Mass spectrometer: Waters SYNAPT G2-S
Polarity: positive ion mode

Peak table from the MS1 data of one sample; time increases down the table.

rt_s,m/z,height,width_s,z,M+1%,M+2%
84,229.120,6.0e2,15,-,-,-
84,207.138,5.8e2,12,-,-,-
84,332.115,5.3e2,5,-,-,-
84,334.337,5.0e2,21,-,-,-
84,514.533,5.0e2,23,-,-,-
84,143.031,4.6e2,6,-,-,-
85,132.102,1.1e3,7,-,-,-
85,423.085,5.7e2,8,-,-,-
86,114.091,1.1e3,8,-,-,-
86,147.044,7.6e2,9,-,-,-
86,267.137,5.0e2,8,-,-,-
86,206.154,4.4e2,9,-,-,-
87,278.045,6.6e2,9,-,-,-
87,310.149,5.0e2,6,-,-,-
87,142.068,4.8e2,9,-,-,-
88,210.088,5.4e2,11,-,-,-
88,195.138,4.4e2,10,-,-,-
89,210.185,2.2e3,17,-,-,-
89,403.117,7.4e2,11,-,-,-
89,178.050,5.8e2,16,-,-,-
90,489.101,1.2e3,26,-,-,-
90,122.047,7.3e2,18,-,-,-
91,163.123,1.5e3,8,-,-,-
91,496.338,5.2e2,10,-,-,-
92,297.121,6.1e2,18,-,-,-
93,137.107,1.2e3,13,-,-,-
93,164.107,8.3e2,9,-,-,-
93,135.092,7.7e2,10,-,-,-
94,193.133,1.6e3,11,-,-,-
94,228.127,5.4e2,17,-,-,-
95,149.071,1.3e3,10,-,-,-
95,482.358,6.7e2,9,-,-,-
95,532.192,4.8e2,22,-,-,-
95,159.092,4.7e2,18,-,-,-
95,119.060,4.7e2,16,-,-,-
96,188.074,2.4e3,14,-,-,-
96,150.077,2.0e3,18,-,-,-
96,167.070,6.9e2,10,-,-,-
97,106.028,6.7e2,8,-,-,-
97,208.068,6.0e2,8,-,-,-
99,181.134,1.1e3,8,-,-,-
99,361.368,6.2e2,7,-,-,-
100,397.069,1.3e3,25,-,-,-
100,141.102,6.8e2,9,-,-,-
100,248.149,5.2e2,9,-,-,-
101,313.070,8.5e2,33,-,-,-
101,107.061,4.8e2,5,-,-,-
102,121.076,9.1e2,5,-,-,-
102,139.123,8.6e2,7,-,-,-
102,222.019,7.8e2,11,-,-,-
102,178.133,4.3e2,19,-,-,-
103,331.071,9.0e2,19,-,-,-
103,115.062,6.4e2,10,-,-,-
103,167.068,5.9e2,7,-,-,-
103,371.167,4.5e2,20,-,-,-
104,152.107,2.5e3,23,-,-,-
104,169.133,1.5e3,11,-,-,-
104,206.046,1.1e3,11,-,-,-
104,300.217,8.0e2,8,-,-,-
104,136.048,6.3e2,21,-,-,-
104,212.034,4.6e2,16,-,-,-
105,124.076,1.6e3,7,-,-,-
107,368.159,6.0e2,15,-,-,-
108,125.071,5.7e2,12,-,-,-
108,211.145,4.7e2,5,-,-,-
108,326.071,4.4e2,22,-,-,-
109,149.096,8.1e2,36,-,-,-
109,242.139,7.5e2,11,-,-,-
109,143.081,7.2e2,5,-,-,-
109,151.075,5.7e2,13,-,-,-
109,196.132,4.6e2,9,-,-,-
109,398.072,4.6e2,18,-,-,-
109,173.132,4.3e2,18,-,-,-
110,258.108,2.1e3,23,1,23,-
110,457.089,1.7e3,10,-,-,-
110,167.118,1.6e3,14,-,-,-
110,213.123,1.5e3,8,-,-,-
110,226.082,1.4e3,17,-,-,-
110,184.133,1.2e3,5,-,-,-
110,298.201,1.0e3,5,-,-,-
110,368.169,8.9e2,22,-,-,-
110,208.108,7.5e2,8,-,-,-
110,298.114,7.2e2,29,-,-,-
110,170.080,7.1e2,11,-,-,-
110,180.138,6.3e2,17,-,-,-
110,218.012,6.3e2,29,-,-,-
110,268.154,5.8e2,36,-,-,-
110,220.133,4.9e2,14,-,-,-
110,164.118,4.8e2,8,-,-,-
110,514.533,4.6e2,37,-,-,-
110,181.072,4.3e2,12,-,-,-
111,150.054,2.1e3,11,-,-,-
111,394.148,2.0e3,4,-,-,-
111,152.056,1.9e3,27,-,-,-
111,441.114,1.8e3,8,-,-,-
111,124.050,1.8e3,10,-,-,-
111,180.149,1.7e3,5,-,-,-
111,123.044,1.7e3,52,-,-,-
111,419.132,1.6e3,15,-,-,-
111,372.237,1.5e3,13,1,36,-
